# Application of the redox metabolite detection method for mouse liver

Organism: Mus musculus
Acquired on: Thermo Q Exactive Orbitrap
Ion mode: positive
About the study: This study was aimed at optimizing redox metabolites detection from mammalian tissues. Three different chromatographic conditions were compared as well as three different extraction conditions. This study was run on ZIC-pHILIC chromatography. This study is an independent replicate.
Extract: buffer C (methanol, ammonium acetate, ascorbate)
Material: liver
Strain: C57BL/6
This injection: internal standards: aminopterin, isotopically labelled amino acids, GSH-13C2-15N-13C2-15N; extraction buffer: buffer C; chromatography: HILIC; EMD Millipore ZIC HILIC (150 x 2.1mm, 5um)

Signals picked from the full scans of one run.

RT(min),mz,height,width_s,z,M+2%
5.88,309.041,2.1e5,28,-,-
5.88,119.085,1.3e5,27,-,-
5.88,102.091,1.3e5,24,-,-
5.88,207.130,1.2e5,21,-,-
5.88,156.077,1.1e5,12,-,-
5.88,193.155,1.1e5,10,-,-
5.88,350.326,9.6e4,240,-,-
5.88,201.087,6.6e4,12,-,-
5.88,178.035,6.2e4,27,-,-
5.88,199.084,5.5e4,6,-,-
5.90,432.086,2.3e5,7,-,-
5.90,241.079,2.2e5,12,-,-
5.90,137.040,2.2e5,12,-,-
5.90,455.162,1.5e5,7,-,-
5.90,207.080,1.3e5,27,-,-
5.90,232.129,1.1e5,7,-,-
5.90,110.071,1.0e5,9,-,-
5.90,106.086,9.9e4,16,-,-
5.90,215.102,7.8e4,10,-,-
5.90,395.043,7.4e4,9,-,-
5.90,174.112,7.3e4,7,-,-
5.90,90.091,5.2e4,12,-,-
5.93,145.049,2.8e5,18,-,-
5.93,130.086,2.7e5,36,-,-
5.93,342.177,2.1e5,15,-,-
5.93,186.112,1.3e5,19,-,-
5.93,358.979,1.1e5,19,-,-
5.93,119.035,9.8e4,13,-,-
5.93,149.117,8.7e4,45,-,-
5.93,200.184,8.5e4,113,-,-
5.93,424.363,7.4e4,36,-,-
5.93,399.346,7.2e4,33,-,-
5.93,614.482,6.4e4,36,-,-
5.93,173.056,5.8e4,15,-,-
5.95,270.084,1.5e5,21,-,-
5.95,233.113,1.2e5,21,-,-
5.95,156.138,8.6e4,10,-,-
5.95,148.025,8.4e4,13,-,-
5.95,144.138,7.1e4,126,-,-
5.98,159.028,2.3e5,13,-,-
